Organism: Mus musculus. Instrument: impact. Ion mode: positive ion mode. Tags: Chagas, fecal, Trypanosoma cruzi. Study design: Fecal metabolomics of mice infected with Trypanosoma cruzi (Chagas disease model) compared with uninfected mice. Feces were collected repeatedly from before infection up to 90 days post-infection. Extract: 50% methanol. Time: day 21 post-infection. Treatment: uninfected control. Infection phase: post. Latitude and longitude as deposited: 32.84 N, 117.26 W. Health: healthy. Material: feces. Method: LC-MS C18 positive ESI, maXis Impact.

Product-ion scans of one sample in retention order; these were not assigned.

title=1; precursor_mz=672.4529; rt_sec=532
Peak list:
89.0657 | 44; 99.0859 | 57; 117.0958 | 133; 133.0918 | 105; 175.1375 | 108; 177.1161 | 73
393.2109 | 38; 449.2778 | 38; 505.3304 | 50; 614.7504 | 81; 615.0815 | 77; 667.4268 | 41
669.1002 | 44; 669.4485 | 277; 669.7701 | 44; 669.9531 | 175; 670.1089 | 54; 670.4582 | 999

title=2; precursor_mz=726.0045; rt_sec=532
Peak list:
87.0493 | 173; 99.0854 | 200; 108.0902 | 165; 117.0602 | 225; 117.0955 | 664; 157.1286 | 179
175.1379 | 428; 233.1779 | 309; 389.2523 | 190; 447.2633 | 172; 447.2870 | 228; 505.3164 | 173
563.3489 | 210; 621.3903 | 247; 679.4178 | 213; 699.9764 | 169; 722.4967 | 999; 723.0016 | 425

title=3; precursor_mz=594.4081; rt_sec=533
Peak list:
115.0808 | 319; 117.0962 | 739; 157.1268 | 357; 175.1372 | 570; 233.1803 | 351; 313.2052 | 355
331.2146 | 409; 349.1873 | 445; 371.2415 | 318; 389.2526 | 806; 407.2280 | 333; 447.2929 | 999
505.3277 | 556; 563.3764 | 431; 581.3503 | 413; 591.0516 | 324; 591.3881 | 548; 592.3826 | 444

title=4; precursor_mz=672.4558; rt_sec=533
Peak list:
89.0661 | 73; 115.0792 | 62; 117.0954 | 158; 133.0920 | 110; 157.1260 | 65; 175.1381 | 182
177.1182 | 79; 233.1790 | 63; 389.2506 | 86; 447.2906 | 76; 563.3713 | 68; 614.7499 | 79
615.0739 | 65; 669.1003 | 80; 669.4501 | 295; 669.7726 | 76; 669.9487 | 191; 670.4573 | 999

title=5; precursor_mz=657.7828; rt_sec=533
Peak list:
87.0504 | 269; 89.0664 | 269; 99.0864 | 346; 115.0801 | 424; 117.0966 | 879; 133.0914 | 999
157.1272 | 265; 175.1381 | 400; 177.1174 | 487; 233.1807 | 301; 377.2161 | 272; 389.2524 | 290
447.2947 | 341; 505.3349 | 374; 609.3813 | 301; 654.7596 | 751; 655.0981 | 330; 655.4313 | 483

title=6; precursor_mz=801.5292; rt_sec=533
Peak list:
99.0865 | 28; 103.0447 | 30; 117.0963 | 76; 157.1086 | 38; 175.1375 | 61; 186.1276 | 39
233.1781 | 26; 361.1861 | 28; 389.2552 | 47; 447.2946 | 43; 477.2679 | 28; 505.3353 | 28
563.3771 | 33; 593.3513 | 29; 651.3982 | 34; 709.4353 | 28; 767.4783 | 42; 801.5308 | 999

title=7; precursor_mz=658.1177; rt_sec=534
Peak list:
87.0501 | 418; 89.0659 | 552; 99.0859 | 274; 115.0806 | 579; 117.0963 | 999; 133.0908 | 606
144.0836 | 284; 175.1393 | 712; 177.1183 | 325; 233.1810 | 443; 363.2039 | 278; 389.2535 | 574
447.2971 | 496; 505.3367 | 490; 563.3772 | 407; 637.4105 | 278; 655.0944 | 308; 655.4229 | 381

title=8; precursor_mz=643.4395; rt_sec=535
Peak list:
99.0854 | 321; 115.0801 | 506; 117.0967 | 999; 133.0921 | 500; 157.1289 | 326; 175.1364 | 689
177.1177 | 294; 233.1794 | 487; 313.2000 | 294; 389.2522 | 417; 391.2295 | 287; 447.2910 | 546
505.3355 | 372; 623.3981 | 297; 640.0818 | 437; 640.4205 | 620; 640.7555 | 454; 641.4223 | 285

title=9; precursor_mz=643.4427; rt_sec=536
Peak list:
87.0496 | 364; 89.0657 | 331; 99.0874 | 318; 103.0453 | 308; 115.0813 | 337; 117.0967 | 999
133.0918 | 644; 157.1276 | 403; 175.1385 | 603; 177.1159 | 286; 233.1803 | 355; 389.2531 | 672
405.2483 | 252; 419.2636 | 266; 447.2928 | 688; 505.3354 | 438; 563.3815 | 365; 640.4103 | 454

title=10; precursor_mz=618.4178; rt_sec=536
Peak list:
115.0809 | 214; 117.0965 | 559; 157.1291 | 174; 175.1362 | 472; 186.1294 | 192; 233.1791 | 202
313.2046 | 182; 363.1700 | 168; 389.2551 | 364; 421.2108 | 189; 447.2955 | 430; 505.3356 | 282
563.3698 | 210; 615.4053 | 958; 615.7394 | 999; 616.0781 | 625; 616.4084 | 328; 616.7433 | 182

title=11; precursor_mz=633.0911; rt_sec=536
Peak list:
115.0813 | 61; 117.0965 | 217; 133.0924 | 75; 157.1279 | 77; 175.1372 | 142; 233.1802 | 57
389.2526 | 148; 407.1907 | 75; 447.2904 | 150; 505.3370 | 101; 563.3813 | 80; 621.4241 | 62
629.7373 | 92; 630.0837 | 923; 630.4183 | 999; 630.7532 | 574; 631.0873 | 264; 631.4093 | 92

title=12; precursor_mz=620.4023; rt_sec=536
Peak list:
115.0820 | 55; 117.0965 | 90; 133.0899 | 99; 175.1383 | 129; 233.1792 | 49; 313.2035 | 63
363.1666 | 55; 389.2538 | 130; 421.2063 | 53; 425.2448 | 54; 447.2980 | 108; 483.2918 | 46
505.3383 | 102; 506.3438 | 50; 512.3203 | 66; 563.3798 | 84; 595.3368 | 43; 620.4034 | 999

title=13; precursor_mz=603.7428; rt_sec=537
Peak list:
87.0513 | 533; 103.0439 | 389; 117.0964 | 904; 157.1126 | 359; 175.1379 | 545; 233.1793 | 367
313.2006 | 578; 331.2131 | 420; 371.2449 | 517; 389.2554 | 601; 447.2950 | 999; 493.2673 | 359
505.3372 | 837; 519.3206 | 333; 563.3777 | 418; 600.7228 | 711; 601.0656 | 874; 601.3931 | 701

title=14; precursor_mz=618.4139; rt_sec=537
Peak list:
87.0495 | 127; 103.0434 | 97; 115.0814 | 101; 117.0967 | 299; 133.0914 | 131; 175.1385 | 198
331.2127 | 139; 363.1677 | 143; 371.2424 | 98; 389.2549 | 207; 447.2957 | 271; 505.3340 | 220
563.3743 | 137; 615.4045 | 999; 615.7425 | 937; 616.0772 | 589; 616.4103 | 261; 616.7530 | 97

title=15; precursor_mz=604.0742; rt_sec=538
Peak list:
87.0497 | 441; 99.0861 | 383; 117.0967 | 890; 157.1073 | 417; 157.1249 | 354; 175.1368 | 557
313.2010 | 594; 331.2113 | 398; 389.2540 | 999; 447.2899 | 731; 461.2743 | 370; 505.3342 | 598
551.3060 | 407; 563.3737 | 434; 600.7265 | 951; 601.0628 | 882; 601.3963 | 676; 601.7314 | 392

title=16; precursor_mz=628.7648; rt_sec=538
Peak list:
87.0504 | 386; 99.0852 | 597; 115.0816 | 338; 117.0961 | 999; 133.0908 | 494; 157.1276 | 363
175.1372 | 807; 233.1785 | 496; 331.1096 | 400; 389.2495 | 583; 447.2948 | 873; 505.3341 | 713
563.3741 | 457; 621.4164 | 473; 625.4048 | 557; 625.7384 | 559; 626.0708 | 370; 626.4160 | 350

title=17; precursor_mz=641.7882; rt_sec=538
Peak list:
87.0502 | 415; 99.0856 | 409; 115.0808 | 359; 117.0963 | 999; 133.0908 | 513; 175.1370 | 797
233.1803 | 382; 313.2029 | 336; 389.2512 | 563; 447.2948 | 654; 505.3343 | 624; 520.3262 | 328
563.3772 | 352; 621.4178 | 374; 639.4103 | 695; 639.6580 | 339; 639.7485 | 281; 640.0812 | 477

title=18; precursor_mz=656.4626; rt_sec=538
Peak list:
87.0501 | 126; 99.0857 | 120; 117.0956 | 397; 133.0907 | 133; 157.1261 | 128; 175.1372 | 270
331.2126 | 140; 389.2544 | 309; 447.2960 | 301; 481.2608 | 105; 505.3329 | 171; 563.3762 | 139
597.3470 | 120; 621.4180 | 128; 653.3981 | 144; 654.0916 | 784; 654.4250 | 999; 654.7561 | 562

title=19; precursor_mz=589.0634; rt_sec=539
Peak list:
117.0952 | 404; 175.1374 | 399; 299.1406 | 999; 300.1436 | 643; 301.1577 | 417; 313.2032 | 325
333.1562 | 276; 389.2530 | 779; 439.2641 | 229; 447.2947 | 469; 468.7819 | 231; 505.3364 | 393
507.2782 | 258; 563.3787 | 235; 586.0548 | 471; 586.3835 | 678; 586.7162 | 385; 587.5474 | 229

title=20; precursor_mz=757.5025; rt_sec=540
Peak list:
99.0862 | 45; 117.0962 | 129; 157.1079 | 39; 157.1265 | 55; 175.1375 | 92; 186.1289 | 52
233.1786 | 63; 389.2162 | 41; 389.2554 | 67; 447.2908 | 51; 505.3037 | 48; 505.3334 | 49
563.3704 | 44; 621.3849 | 36; 621.4181 | 39; 679.4448 | 36; 737.4780 | 39; 757.5026 | 999

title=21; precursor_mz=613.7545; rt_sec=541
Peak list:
87.0507 | 285; 89.0666 | 234; 99.0864 | 233; 115.0806 | 354; 117.0978 | 852; 133.0909 | 298
157.1262 | 246; 175.1384 | 384; 177.1174 | 318; 313.1987 | 247; 331.2097 | 259; 349.1847 | 343
389.2517 | 632; 447.2950 | 585; 505.3314 | 469; 563.3779 | 372; 611.3904 | 999; 611.8938 | 641

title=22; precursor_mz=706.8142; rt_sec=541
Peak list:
87.0506 | 294; 89.0662 | 542; 99.0868 | 469; 115.0815 | 385; 117.0967 | 999; 133.0910 | 541
144.0821 | 352; 157.1273 | 464; 175.1367 | 676; 177.1181 | 458; 233.1787 | 429; 349.1882 | 267
389.2469 | 282; 505.3355 | 269; 648.7651 | 277; 649.1059 | 383; 670.4570 | 379; 699.4324 | 306

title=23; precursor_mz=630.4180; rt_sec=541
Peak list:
117.0962 | 135; 175.1385 | 113; 223.0676 | 250; 225.0487 | 113; 285.0145 | 175; 299.0654 | 225
355.0733 | 435; 356.0722 | 162; 357.0728 | 87; 359.0309 | 93; 371.1041 | 113; 389.2540 | 160
393.2119 | 84; 447.2936 | 159; 505.3370 | 123; 628.3925 | 72; 628.7171 | 101; 630.4174 | 999

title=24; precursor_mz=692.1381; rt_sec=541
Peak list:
89.0641 | 288; 99.0856 | 545; 108.0910 | 240; 115.0812 | 415; 117.0963 | 999; 133.0917 | 430
157.1264 | 492; 175.1376 | 951; 177.1173 | 328; 313.1996 | 228; 389.2566 | 380; 447.2951 | 633
505.3352 | 359; 563.3766 | 248; 679.4542 | 230; 688.7873 | 437; 689.1205 | 441; 689.4517 | 284

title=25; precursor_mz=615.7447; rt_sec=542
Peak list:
87.0502 | 59; 115.0814 | 62; 117.0956 | 153; 133.0899 | 73; 175.1374 | 70; 233.1783 | 43
313.2006 | 63; 331.2115 | 63; 349.1867 | 75; 360.2164 | 46; 371.2406 | 54; 389.2545 | 120
418.2568 | 67; 447.2907 | 154; 505.3332 | 125; 563.3717 | 109; 581.3510 | 73; 615.7418 | 999

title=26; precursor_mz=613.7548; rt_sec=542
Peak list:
99.0853 | 338; 117.0973 | 879; 133.0908 | 294; 175.1377 | 509; 233.1792 | 286; 313.2016 | 337
331.2128 | 317; 349.1863 | 318; 389.2529 | 666; 407.2295 | 225; 447.2934 | 999; 465.2671 | 256
505.3318 | 794; 563.3764 | 425; 581.3498 | 284; 610.7318 | 278; 611.3931 | 704; 611.8898 | 403

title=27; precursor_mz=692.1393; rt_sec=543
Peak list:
89.0653 | 210; 99.0874 | 376; 115.0822 | 312; 117.0961 | 999; 133.0911 | 525; 157.1280 | 461
175.1365 | 557; 177.1163 | 286; 233.1790 | 385; 389.2551 | 439; 393.2141 | 248; 447.2886 | 251
505.3316 | 298; 563.3837 | 213; 634.0970 | 230; 679.4633 | 215; 688.7803 | 248; 689.1177 | 364

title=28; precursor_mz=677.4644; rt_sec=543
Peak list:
89.0665 | 485; 99.0859 | 551; 115.0817 | 499; 117.0967 | 999; 133.0910 | 838; 157.1265 | 307
175.1375 | 898; 177.1166 | 358; 233.1779 | 584; 447.2896 | 347; 463.2923 | 300; 505.3336 | 453
579.3770 | 345; 619.4214 | 322; 623.4041 | 330; 674.1113 | 600; 674.4434 | 877; 674.7752 | 486

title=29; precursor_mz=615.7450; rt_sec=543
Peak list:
117.0967 | 144; 133.0914 | 64; 175.1377 | 92; 233.1795 | 56; 313.2010 | 58; 331.2101 | 51
349.1877 | 51; 371.2451 | 60; 389.2550 | 172; 447.2937 | 155; 505.3302 | 89; 523.3105 | 39
563.3768 | 101; 564.3774 | 39; 581.3503 | 42; 612.3967 | 37; 614.0468 | 38; 615.7413 | 999

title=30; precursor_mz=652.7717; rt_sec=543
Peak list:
87.0506 | 336; 99.0869 | 376; 103.0443 | 354; 115.0800 | 300; 117.0964 | 999; 157.1258 | 457
175.1386 | 607; 389.2497 | 676; 447.2607 | 318; 447.2924 | 381; 505.3379 | 392; 563.3724 | 434
607.4042 | 276; 621.4163 | 321; 649.4318 | 681; 649.7604 | 938; 650.0925 | 650; 650.4119 | 438
